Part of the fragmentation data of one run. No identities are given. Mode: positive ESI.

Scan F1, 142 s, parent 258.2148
m/z 137.066 int 800
m/z 140.019 int 783
m/z 168.984 int 516
m/z 173.966 int 983
m/z 187.097 int 666
m/z 204.038 int 666
m/z 213.081 int 1000
m/z 220.240 int 883
m/z 224.137 int 917
m/z 240.159 int 783

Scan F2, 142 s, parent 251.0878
m/z 167.026 int 844
m/z 176.040 int 1000
m/z 188.029 int 719
m/z 206.970 int 719
m/z 215.929 int 703
m/z 221.035 int 781
m/z 230.066 int 938
m/z 234.064 int 844
m/z 234.159 int 719
m/z 237.290 int 797

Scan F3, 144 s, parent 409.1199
m/z 136.068 int 869
m/z 187.909 int 671
m/z 200.016 int 671
m/z 213.055 int 671
m/z 282.049 int 685
m/z 330.662 int 632
m/z 337.175 int 632
m/z 343.246 int 908
m/z 355.861 int 645
m/z 407.233 int 1000

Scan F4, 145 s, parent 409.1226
m/z 147.117 int 931
m/z 181.052 int 828
m/z 281.184 int 880
m/z 349.929 int 810
m/z 366.217 int 828
m/z 381.212 int 810
m/z 383.231 int 810
m/z 384.233 int 845
m/z 389.470 int 949
m/z 409.128 int 1000

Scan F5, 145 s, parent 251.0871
m/z 149.132 int 781
m/z 186.925 int 703
m/z 187.075 int 672
m/z 189.095 int 922
m/z 193.994 int 562
m/z 195.035 int 1000
m/z 196.025 int 562
m/z 213.939 int 547
m/z 221.058 int 781
m/z 233.124 int 656

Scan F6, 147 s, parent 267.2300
m/z 95.082 int 452
m/z 178.959 int 739
m/z 207.145 int 691
m/z 221.156 int 619
m/z 246.947 int 488
m/z 249.113 int 524
m/z 249.144 int 512
m/z 253.168 int 572
m/z 265.105 int 560
m/z 265.144 int 1000

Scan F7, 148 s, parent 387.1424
m/z 79.899 int 425
m/z 121.067 int 531
m/z 123.086 int 637
m/z 144.127 int 522
m/z 147.124 int 478
m/z 165.131 int 496
m/z 207.138 int 1000
m/z 265.152 int 442
m/z 371.222 int 788
m/z 385.158 int 496

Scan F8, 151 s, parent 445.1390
m/z 119.094 int 103
m/z 135.083 int 109
m/z 145.103 int 158
m/z 172.094 int 105
m/z 193.086 int 109
m/z 247.133 int 373
m/z 265.145 int 1000
m/z 266.148 int 192
m/z 283.153 int 123
m/z 397.860 int 111

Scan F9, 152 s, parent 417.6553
m/z 224.996 int 688
m/z 227.913 int 672
m/z 257.189 int 641
m/z 340.148 int 703
m/z 360.675 int 734
m/z 412.908 int 703
m/z 413.204 int 625
m/z 413.232 int 750
m/z 413.466 int 1000
m/z 415.273 int 750

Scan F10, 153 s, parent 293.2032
m/z 138.919 int 299
m/z 142.125 int 487
m/z 145.168 int 338
m/z 160.136 int 1000
m/z 161.138 int 279
m/z 162.028 int 357
m/z 166.055 int 286
m/z 194.074 int 279
m/z 263.050 int 279
m/z 273.216 int 279

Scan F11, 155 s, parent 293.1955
m/z 133.049 int 146
m/z 140.113 int 149
m/z 145.903 int 149
m/z 160.135 int 1000
m/z 161.141 int 176
m/z 165.976 int 176
m/z 240.137 int 189
m/z 247.310 int 146
m/z 264.197 int 149
m/z 273.217 int 292

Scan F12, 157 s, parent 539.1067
m/z 211.107 int 653
m/z 263.877 int 625
m/z 274.075 int 667
m/z 300.964 int 694
m/z 360.123 int 597
m/z 395.296 int 597
m/z 427.651 int 792
m/z 448.218 int 597
m/z 483.183 int 1000
m/z 507.489 int 611

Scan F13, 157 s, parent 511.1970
m/z 103.057 int 873
m/z 103.073 int 1000
m/z 120.084 int 963
m/z 123.048 int 800
m/z 181.055 int 818
m/z 186.091 int 855
m/z 193.094 int 800
m/z 255.122 int 945
m/z 450.280 int 873
m/z 509.185 int 818

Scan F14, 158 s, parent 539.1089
m/z 137.065 int 754
m/z 138.071 int 783
m/z 145.048 int 739
m/z 181.060 int 855
m/z 251.136 int 812
m/z 347.153 int 812
m/z 375.136 int 783
m/z 384.030 int 884
m/z 423.120 int 1000
m/z 498.492 int 754

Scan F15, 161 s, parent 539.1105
m/z 133.028 int 784
m/z 151.045 int 723
m/z 181.052 int 692
m/z 326.215 int 661
m/z 477.498 int 969
m/z 480.468 int 969
m/z 498.497 int 723
m/z 507.480 int 754
m/z 533.589 int 1000
m/z 537.277 int 708

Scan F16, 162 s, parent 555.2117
m/z 129.069 int 625
m/z 181.052 int 639
m/z 181.069 int 611
m/z 219.116 int 722
m/z 283.146 int 653
m/z 329.035 int 653
m/z 391.058 int 653
m/z 436.175 int 750
m/z 508.481 int 722
m/z 520.828 int 1000

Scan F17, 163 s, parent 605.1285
m/z 160.089 int 823
m/z 164.926 int 1000
m/z 227.057 int 941
m/z 249.112 int 863
m/z 306.008 int 882
m/z 307.106 int 921
m/z 379.175 int 902
m/z 383.048 int 843
m/z 547.632 int 941
m/z 587.057 int 843

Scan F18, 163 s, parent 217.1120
m/z 118.019 int 817
m/z 123.121 int 1000
m/z 141.097 int 883
m/z 154.046 int 917
m/z 157.059 int 783
m/z 158.968 int 750
m/z 179.065 int 800
m/z 200.134 int 817
m/z 201.095 int 984
m/z 201.115 int 700

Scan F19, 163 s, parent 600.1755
m/z 137.084 int 137
m/z 154.068 int 137
m/z 163.074 int 132
m/z 199.088 int 161
m/z 205.095 int 140
m/z 219.104 int 130
m/z 249.114 int 1000
m/z 250.115 int 174
m/z 267.123 int 228
m/z 270.094 int 163

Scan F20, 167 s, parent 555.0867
m/z 175.038 int 394
m/z 181.054 int 1000
m/z 281.147 int 402
m/z 333.665 int 377
m/z 343.103 int 508
m/z 347.105 int 394
m/z 370.150 int 500
m/z 422.654 int 385
m/z 553.333 int 533
m/z 553.483 int 517

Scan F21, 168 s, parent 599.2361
m/z 129.074 int 1000
m/z 268.125 int 771
m/z 270.153 int 787
m/z 360.074 int 869
m/z 413.277 int 853
m/z 419.070 int 886
m/z 478.160 int 787
m/z 574.574 int 787
m/z 589.307 int 935
m/z 595.501 int 935

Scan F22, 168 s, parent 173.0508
m/z 106.992 int 940
m/z 112.956 int 940
m/z 123.013 int 680
m/z 128.990 int 900
m/z 131.963 int 860
m/z 143.106 int 960
m/z 155.113 int 1000

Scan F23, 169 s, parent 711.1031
m/z 110.945 int 1000
m/z 161.067 int 692
m/z 307.155 int 754
m/z 339.184 int 677
m/z 341.180 int 754
m/z 425.428 int 800
m/z 559.576 int 861
m/z 607.271 int 754
m/z 672.252 int 831
m/z 706.361 int 754

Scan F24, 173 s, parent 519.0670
m/z 181.051 int 566
m/z 199.065 int 671
m/z 239.998 int 697
m/z 268.105 int 566
m/z 318.221 int 684
m/z 396.159 int 553
m/z 435.058 int 566
m/z 444.980 int 553
m/z 476.142 int 644
m/z 489.496 int 1000

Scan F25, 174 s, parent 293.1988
m/z 100.077 int 186
m/z 127.103 int 265
m/z 142.127 int 261
m/z 160.135 int 1000
m/z 210.870 int 248
m/z 259.063 int 190
m/z 262.057 int 195
m/z 273.088 int 199
m/z 273.214 int 204
m/z 291.234 int 190

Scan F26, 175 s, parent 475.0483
m/z 207.047 int 436
m/z 207.085 int 489
m/z 223.113 int 660
m/z 228.156 int 425
m/z 297.151 int 447
m/z 313.094 int 489
m/z 315.083 int 447
m/z 385.052 int 447
m/z 459.217 int 458
m/z 473.206 int 1000

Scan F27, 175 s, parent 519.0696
m/z 116.965 int 857
m/z 188.985 int 929
m/z 190.919 int 804
m/z 199.079 int 804
m/z 200.072 int 786
m/z 231.072 int 1000
m/z 285.021 int 964
m/z 357.142 int 964
m/z 459.277 int 804
m/z 512.239 int 857

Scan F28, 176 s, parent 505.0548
m/z 121.100 int 456
m/z 177.209 int 447
m/z 181.049 int 509
m/z 209.154 int 1000
m/z 210.166 int 421
m/z 320.112 int 430
m/z 365.087 int 518
m/z 424.095 int 535
m/z 432.099 int 509
m/z 443.159 int 676

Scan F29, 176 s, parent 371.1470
m/z 151.114 int 346
m/z 210.148 int 400
m/z 234.238 int 415
m/z 237.143 int 315
m/z 284.269 int 423
m/z 301.092 int 431
m/z 305.166 int 315
m/z 327.193 int 346
m/z 351.214 int 654
m/z 369.226 int 1000

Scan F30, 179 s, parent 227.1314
m/z 124.092 int 483
m/z 127.114 int 497
m/z 141.966 int 393
m/z 167.145 int 393
m/z 182.025 int 400
m/z 183.120 int 407
m/z 194.058 int 634
m/z 209.153 int 642
m/z 209.186 int 414
m/z 225.110 int 1000

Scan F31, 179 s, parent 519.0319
m/z 120.086 int 925
m/z 247.934 int 906
m/z 252.065 int 981
m/z 267.156 int 887
m/z 325.106 int 812
m/z 456.110 int 830
m/z 456.340 int 981
m/z 498.982 int 830
m/z 501.182 int 1000
m/z 517.333 int 849

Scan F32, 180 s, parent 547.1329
m/z 159.020 int 777
m/z 318.051 int 746
m/z 454.899 int 762
m/z 467.304 int 762
m/z 508.988 int 821
m/z 512.956 int 746
m/z 518.990 int 866
m/z 536.084 int 792
m/z 542.197 int 1000
m/z 547.139 int 762

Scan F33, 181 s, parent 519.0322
m/z 133.106 int 480
m/z 201.127 int 700
m/z 247.125 int 724
m/z 261.043 int 447
m/z 273.121 int 455
m/z 451.498 int 447
m/z 491.063 int 480
m/z 491.493 int 683
m/z 513.898 int 464
m/z 517.092 int 1000

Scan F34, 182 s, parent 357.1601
m/z 76.041 int 340
m/z 79.110 int 413
m/z 159.071 int 333
m/z 175.080 int 399
m/z 216.124 int 543
m/z 225.059 int 370
m/z 242.143 int 370
m/z 250.154 int 1000
m/z 327.665 int 413
m/z 346.734 int 377

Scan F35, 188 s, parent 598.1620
m/z 145.067 int 262
m/z 188.064 int 317
m/z 205.162 int 332
m/z 206.089 int 262
m/z 216.154 int 282
m/z 265.111 int 1000
m/z 315.091 int 480
m/z 339.132 int 292
m/z 413.155 int 272
m/z 504.652 int 302

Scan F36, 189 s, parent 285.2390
m/z 147.059 int 590
m/z 183.101 int 548
m/z 205.082 int 579
m/z 225.109 int 579
m/z 241.014 int 611
m/z 248.137 int 579
m/z 252.166 int 684
m/z 265.301 int 600
m/z 269.139 int 1000
m/z 283.158 int 842

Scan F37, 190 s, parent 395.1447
m/z 107.091 int 435
m/z 151.116 int 426
m/z 162.071 int 444
m/z 167.070 int 383
m/z 181.033 int 435
m/z 249.110 int 470
m/z 281.037 int 435
m/z 300.133 int 391
m/z 393.199 int 1000
m/z 393.229 int 426

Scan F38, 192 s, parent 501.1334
m/z 285.091 int 758
m/z 317.111 int 790
m/z 329.187 int 742
m/z 391.759 int 742
m/z 438.805 int 920
m/z 442.147 int 774
m/z 443.315 int 758
m/z 498.190 int 887
m/z 499.341 int 1000
m/z 501.126 int 839

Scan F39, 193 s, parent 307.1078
m/z 123.119 int 563
m/z 135.014 int 563
m/z 189.051 int 676
m/z 207.070 int 620
m/z 223.140 int 831
m/z 235.140 int 718
m/z 243.032 int 732
m/z 249.151 int 803
m/z 268.089 int 577
m/z 305.138 int 1000

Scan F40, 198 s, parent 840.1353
m/z 181.051 int 1000
m/z 185.075 int 405
m/z 217.170 int 373
m/z 249.116 int 366
m/z 297.148 int 333
m/z 307.092 int 327
m/z 311.115 int 353
m/z 409.225 int 333
m/z 456.140 int 320
m/z 527.512 int 353

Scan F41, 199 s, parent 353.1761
m/z 109.065 int 535
m/z 164.924 int 583
m/z 185.091 int 560
m/z 293.152 int 762
m/z 299.010 int 583
m/z 310.673 int 571
m/z 335.059 int 524
m/z 341.949 int 535
m/z 351.180 int 1000
m/z 351.215 int 845

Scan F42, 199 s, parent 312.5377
m/z 98.979 int 836
m/z 173.134 int 836
m/z 180.076 int 873
m/z 181.050 int 927
m/z 191.109 int 836
m/z 194.000 int 982
m/z 231.214 int 818
m/z 275.081 int 1000
m/z 301.082 int 855
m/z 310.182 int 818

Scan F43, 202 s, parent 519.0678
m/z 97.035 int 822
m/z 134.111 int 875
m/z 208.991 int 929
m/z 301.057 int 804
m/z 437.206 int 839
m/z 450.116 int 911
m/z 461.254 int 893
m/z 489.479 int 965
m/z 507.503 int 804
m/z 509.011 int 1000

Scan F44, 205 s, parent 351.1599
m/z 116.962 int 912
m/z 181.845 int 702
m/z 218.177 int 754
m/z 233.088 int 807
m/z 263.098 int 667
m/z 282.059 int 772
m/z 284.044 int 702
m/z 294.096 int 754
m/z 322.992 int 860
m/z 333.207 int 1000

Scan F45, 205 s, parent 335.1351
m/z 107.089 int 881
m/z 154.101 int 780
m/z 160.114 int 695
m/z 169.025 int 1000
m/z 216.077 int 746
m/z 259.159 int 695
m/z 299.144 int 830
m/z 329.938 int 746
m/z 333.174 int 763
m/z 333.211 int 830

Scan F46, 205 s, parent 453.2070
m/z 226.051 int 722
m/z 229.052 int 583
m/z 242.012 int 633
m/z 323.224 int 557
m/z 381.266 int 583
m/z 385.232 int 583
m/z 407.090 int 570
m/z 411.139 int 899
m/z 437.273 int 785
m/z 451.240 int 1000

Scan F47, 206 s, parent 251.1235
m/z 131.005 int 790
m/z 167.049 int 1000
m/z 168.074 int 860
m/z 204.079 int 807
m/z 217.100 int 948
m/z 222.092 int 895
m/z 223.202 int 825
m/z 232.074 int 754
m/z 249.151 int 790
m/z 251.124 int 702

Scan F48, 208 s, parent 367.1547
m/z 235.137 int 282
m/z 251.130 int 1000
m/z 256.255 int 277
m/z 274.194 int 302
m/z 325.181 int 272
m/z 340.056 int 277
m/z 365.106 int 333
m/z 365.140 int 272
m/z 365.192 int 426
m/z 365.278 int 277

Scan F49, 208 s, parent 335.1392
m/z 106.070 int 1000
m/z 164.097 int 719
m/z 188.988 int 702
m/z 206.979 int 702
m/z 245.991 int 877
m/z 249.003 int 684
m/z 279.122 int 702
m/z 281.057 int 684
m/z 333.167 int 684
m/z 333.210 int 824

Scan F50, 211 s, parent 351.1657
m/z 96.084 int 682
m/z 111.061 int 1000
m/z 200.185 int 698
m/z 235.093 int 714
m/z 267.220 int 936
m/z 289.104 int 714
m/z 290.118 int 682
m/z 294.154 int 746
m/z 327.964 int 841
m/z 349.199 int 762

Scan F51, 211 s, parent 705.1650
m/z 181.052 int 1000
m/z 182.055 int 806
m/z 273.144 int 300
m/z 292.930 int 311
m/z 307.095 int 344
m/z 327.156 int 328
m/z 343.101 int 794
m/z 435.174 int 294
m/z 585.063 int 300
m/z 703.065 int 361

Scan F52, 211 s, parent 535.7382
m/z 163.112 int 693
m/z 272.203 int 1000
m/z 276.151 int 667
m/z 279.053 int 800
m/z 323.221 int 640
m/z 390.280 int 787
m/z 521.782 int 693
m/z 525.344 int 654
m/z 526.315 int 707
m/z 533.318 int 707

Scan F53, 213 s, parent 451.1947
m/z 142.125 int 741
m/z 238.942 int 926
m/z 244.150 int 815
m/z 263.069 int 759
m/z 281.137 int 908
m/z 349.069 int 797
m/z 352.681 int 1000
m/z 402.230 int 852
m/z 427.195 int 945
m/z 434.270 int 926

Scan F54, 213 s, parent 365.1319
m/z 102.073 int 462
m/z 155.043 int 393
m/z 167.071 int 445
m/z 179.073 int 350
m/z 229.038 int 376
m/z 235.119 int 428
m/z 306.029 int 470
m/z 313.112 int 436
m/z 346.197 int 350
m/z 363.183 int 1000

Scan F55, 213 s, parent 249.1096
m/z 97.944 int 875
m/z 191.070 int 708
m/z 203.112 int 1000
m/z 204.075 int 771
m/z 208.036 int 979
m/z 209.085 int 646
m/z 218.156 int 750
m/z 225.142 int 771
m/z 229.191 int 959
m/z 249.110 int 813

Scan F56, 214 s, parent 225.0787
m/z 105.072 int 758
m/z 109.071 int 811
m/z 113.969 int 793
m/z 133.982 int 931
m/z 139.100 int 793
m/z 146.936 int 966
m/z 165.126 int 862
m/z 168.113 int 811
m/z 187.067 int 1000
m/z 223.135 int 758

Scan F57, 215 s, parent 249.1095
m/z 125.995 int 983
m/z 166.096 int 741
m/z 169.817 int 741
m/z 191.086 int 673
m/z 195.997 int 897
m/z 205.022 int 604
m/z 210.036 int 638
m/z 218.189 int 965
m/z 228.971 int 1000
m/z 232.029 int 759

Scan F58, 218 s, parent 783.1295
m/z 158.106 int 693
m/z 554.846 int 822
m/z 572.667 int 984
m/z 633.586 int 693
m/z 696.148 int 854
m/z 706.884 int 1000
m/z 775.630 int 806
m/z 781.260 int 806
m/z 781.299 int 838
m/z 781.411 int 693

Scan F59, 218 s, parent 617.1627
m/z 142.945 int 734
m/z 176.915 int 614
m/z 261.139 int 800
m/z 281.051 int 627
m/z 359.131 int 854
m/z 533.203 int 627
m/z 547.730 int 973
m/z 615.329 int 654
m/z 615.478 int 1000
m/z 615.622 int 814

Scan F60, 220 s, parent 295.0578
m/z 123.039 int 168
m/z 160.135 int 1000
m/z 161.139 int 301
m/z 174.875 int 168
m/z 209.137 int 145
m/z 233.151 int 342
m/z 244.057 int 147
m/z 249.078 int 150
m/z 275.173 int 156
m/z 293.245 int 516

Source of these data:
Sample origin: Homo sapiens
Acquired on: maXis
Study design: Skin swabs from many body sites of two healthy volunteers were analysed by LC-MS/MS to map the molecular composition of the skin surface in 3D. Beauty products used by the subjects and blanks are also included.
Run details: clinical group: healthy; material: skin swab; method: electrospray ionization (positive), C18 reverse phase, maXis Impact; extract: ethanol-water (1:1)
Dataset: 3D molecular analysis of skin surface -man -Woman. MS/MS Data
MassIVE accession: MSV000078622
